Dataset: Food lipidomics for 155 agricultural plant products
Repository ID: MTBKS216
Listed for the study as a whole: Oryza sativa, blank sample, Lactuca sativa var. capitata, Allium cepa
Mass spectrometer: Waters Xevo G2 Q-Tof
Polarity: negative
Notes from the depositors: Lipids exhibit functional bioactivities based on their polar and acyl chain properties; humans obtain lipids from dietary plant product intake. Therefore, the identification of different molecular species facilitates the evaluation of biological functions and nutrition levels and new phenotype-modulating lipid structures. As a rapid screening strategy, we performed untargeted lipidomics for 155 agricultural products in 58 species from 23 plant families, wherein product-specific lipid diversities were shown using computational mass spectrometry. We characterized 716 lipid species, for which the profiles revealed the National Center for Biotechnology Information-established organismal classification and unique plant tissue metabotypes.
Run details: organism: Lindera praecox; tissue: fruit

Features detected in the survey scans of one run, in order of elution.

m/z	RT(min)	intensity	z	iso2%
698.4756	6.57	4.0e2	-	-
1465.8909	6.57	2.6e2	-	-
755.4216	6.57	1.8e2	-	-
735.4722	6.58	4.4e2	-	-
802.5614	6.58	2.3e2	-	-
856.6041	6.58	2.0e2	-	-
758.4629	6.58	4.2e2	-	-
1367.9219	6.58	2.9e2	-	-
854.6584	6.59	6.0e2	-	-
757.6715	6.59	3.5e2	-	-
1177.8842	6.59	2.7e2	-	-
1155.9173	6.59	1.8e2	-	-
723.4944	6.59	1.7e2	-	-
1183.9441	6.59	1.6e2	-	-
754.4250	6.59	1.6e2	-	-
793.4094	6.60	6.2e2	-	-
734.4532	6.60	5.9e2	-	-
148.0507	6.60	2.5e2	-	-
123.0593	6.60	2.1e2	-	-
797.4305	6.60	2.1e2	-	-
871.6461	6.60	1.7e2	-	-
731.4345	6.60	2.0e2	-	-
855.6812	6.61	2.6e2	1	-
1313.9969	6.61	2.0e2	-	-
545.4948	6.61	5.0e2	-	-
320.7136	6.61	3.9e2	-	-
757.4404	6.61	2.5e2	-	-
725.5156	6.61	2.1e2	-	-
1181.9289	6.61	2.0e2	-	-
1128.8929	6.61	1.8e2	-	-
870.6047	6.61	3.1e2	-	-
674.4820	6.61	2.0e2	-	-
755.4233	6.61	1.9e2	-	-
759.4596	6.62	2.9e2	1	-
1367.9411	6.62	2.8e2	-	-
1153.8942	6.62	2.7e2	-	-
197.8099	6.62	2.4e2	-	-
730.6486	6.62	4.4e2	-	-
770.6897	6.62	2.4e2	-	-
763.4517	6.62	1.8e2	-	-
758.6634	6.63	3.0e2	-	-
757.4569	6.63	2.1e2	-	-
699.4978	6.63	5.2e2	-	-
757.6814	6.63	2.7e2	-	-
1179.9188	6.63	2.5e2	-	-
1049.7532	6.63	2.1e2	-	-
1127.8750	6.63	3.5e2	-	-
753.5505	6.63	2.5e2	-	-
1368.9607	6.63	2.4e2	-	-
299.2016	6.64	4.2e2	-	-
729.4121	6.64	2.6e2	-	-
736.4706	6.64	1.8e2	-	-
734.4552	6.65	5.5e2	-	-
142.8822	6.65	1.9e2	-	-
753.4268	6.65	2.5e2	-	-
1343.9170	6.65	1.7e2	-	-
756.4375	6.66	4.0e2	-	-
1076.7583	6.66	3.4e2	-	-
877.6697	6.66	2.2e2	-	-
197.8073	6.66	1.6e2	-	-
739.4520	6.66	1.6e2	-	-
670.4557	6.66	7.1e2	-	-
1086.7916	6.66	6.2e2	-	-
674.4793	6.66	3.6e2	-	-
122.0419	6.66	2.3e2	-	-
1050.7431	6.66	1.7e2	-	-
769.4369	6.67	3.4e2	1	-
121.0402	6.67	2.2e2	-	-
854.6476	6.67	2.0e2	-	-
1420.9249	6.68	4.1e2	-	-
877.6847	6.68	3.0e2	-	-
914.7369	6.68	2.0e2	-	-
101.9340	6.68	1.9e2	-	-
734.4645	6.68	5.9e2	-	-
756.4521	6.68	4.5e2	-	-
1153.8909	6.69	3.6e2	1	-
1075.7435	6.69	2.4e2	-	-
732.4495	6.69	2.1e2	-	-
870.6178	6.69	3.2e2	-	-
735.4661	6.69	2.9e2	-	-
197.8084	6.70	5.7e2	-	-
1367.9349	6.70	3.8e2	-	-
780.4358	6.70	2.5e2	-	-
753.5549	6.70	1.9e2	-	-
320.7115	6.71	2.5e2	-	-
732.4625	6.71	1.9e2	-	-
1180.9235	6.71	2.6e2	-	-
914.7156	6.71	2.2e2	1	-
144.8830	6.71	4.6e2	-	-
299.2087	6.72	4.6e2	-	-
870.6151	6.72	3.2e2	-	-
569.5011	6.72	2.4e2	-	-
725.5056	6.72	2.3e2	-	-
757.4540	6.72	1.8e2	-	-
1419.9403	6.73	4.2e2	-	-
771.3755	6.73	3.2e2	1	-
1467.9453	6.73	3.0e2	-	-
647.4763	6.73	2.2e2	-	-
324.7158	6.73	1.8e2	-	-
740.6822	6.73	4.6e2	-	-
1128.8675	6.73	3.5e2	-	-
148.0530	6.73	1.6e2	-	-
1087.8016	6.74	2.8e2	-	-
795.3835	6.74	2.5e2	-	-
1155.9153	6.74	1.9e2	-	-
758.4506	6.74	6.6e2	-	-
322.7123	6.74	2.9e2	-	-
1075.7719	6.74	2.8e2	-	-
1181.9341	6.74	2.1e2	-	-
722.4676	6.74	3.3e2	-	-
1127.8708	6.74	2.5e2	-	-
159.9778	6.74	2.3e2	-	-
1102.7789	6.75	3.2e2	1	-
759.4714	6.75	2.7e2	-	-
485.2772	6.75	2.2e2	-	-
134.8958	6.75	1.7e2	-	-
793.4361	6.75	3.9e2	-	-
142.8828	6.75	2.5e2	-	-
647.4620	6.75	2.3e2	-	-
1468.9342	6.76	3.1e2	-	-
1367.9175	6.76	2.7e2	-	-
1419.9244	6.76	2.6e2	-	-
707.4454	6.76	2.0e2	-	-
1467.8783	6.76	1.9e2	-	-
691.4386	6.76	1.6e2	-	-
158.9742	6.77	6.7e2	-	-
791.4296	6.77	5.9e2	-	-
1153.8963	6.77	4.4e2	-	-
106.0422	6.77	2.2e2	-	-
139.0046	6.77	1.7e2	-	-
109.0402	6.77	6.3e2	-	-
136.0506	6.77	2.5e2	-	-
1086.7942	6.77	3.8e2	-	-
1127.8900	6.77	2.2e2	-	-
1154.9167	6.77	1.6e2	-	-
1467.9362	6.78	2.7e2	-	-
1155.9146	6.78	2.1e2	-	-
1420.9417	6.78	1.8e2	-	-
856.6090	6.78	1.5e2	-	-
694.4626	6.79	4.5e2	-	-
320.7157	6.79	2.8e2	-	-
795.3863	6.79	2.1e2	-	-
699.5005	6.79	4.2e2	-	-
870.6125	6.79	2.2e2	-	-
797.4152	6.79	2.0e2	-	-
734.4634	6.79	5.8e2	1	-
159.9757	6.79	3.0e2	-	-
780.4407	6.79	2.5e2	-	-
1183.9591	6.79	1.6e2	-	-
485.2826	6.79	1.5e2	-	-
756.4459	6.80	4.4e2	-	-
1181.9261	6.80	2.2e2	-	-
868.6710	6.80	1.9e2	-	-
1206.9349	6.80	1.7e2	-	-
195.8132	6.80	1.6e2	-	-
136.0522	6.80	3.1e2	-	-
101.9332	6.81	3.2e2	-	-
142.8846	6.82	2.6e2	-	-
1155.9038	6.82	1.9e2	-	-
1419.9460	6.82	1.8e2	-	-
144.8814	6.83	3.7e2	-	-
197.8095	6.83	2.6e2	-	-
691.4393	6.83	2.2e2	-	-
1035.7681	6.83	4.7e2	1	-
1448.9405	6.84	2.3e2	-	-
764.4523	6.84	1.7e2	-	-
725.5075	6.84	1.6e2	-	-
134.0357	6.85	1.8e2	-	-
674.4782	6.85	3.0e2	-	-
755.5582	6.85	3.2e2	-	-
1468.9272	6.85	2.0e2	-	-
812.3976	6.85	1.9e2	-	-
773.3936	6.85	1.8e2	-	-
121.0390	6.86	3.2e2	-	-
700.5110	6.86	1.8e2	-	-
756.4372	6.86	4.1e2	-	-
197.8071	6.86	3.0e2	-	-
722.9778	6.86	3.0e2	-	-
685.4868	6.86	2.7e2	-	-
219.8456	6.87	3.7e2	-	-
1180.9246	6.87	3.6e2	-	-
1054.7678	6.87	2.5e2	-	-
670.4533	6.87	6.0e2	-	-
1078.7775	6.87	3.1e2	-	-
729.4333	6.87	2.4e2	-	-
157.9338	6.87	2.0e2	-	-
1368.9059	6.87	1.7e2	-	-
1051.7570	6.87	4.1e2	-	-
871.6274	6.87	1.8e2	-	-
1063.7832	6.88	5.2e2	-	-
699.5024	6.88	3.5e2	-	-
732.4370	6.88	3.5e2	-	-
769.4384	6.88	3.3e2	1	-
1078.7921	6.89	4.6e2	1	-
870.6323	6.89	3.8e2	-	-
1052.7577	6.89	3.2e2	-	-
794.4401	6.89	1.5e2	-	-
299.1975	6.89	4.4e2	-	-
862.6228	6.89	2.0e2	-	-
760.4799	6.89	1.9e2	-	-
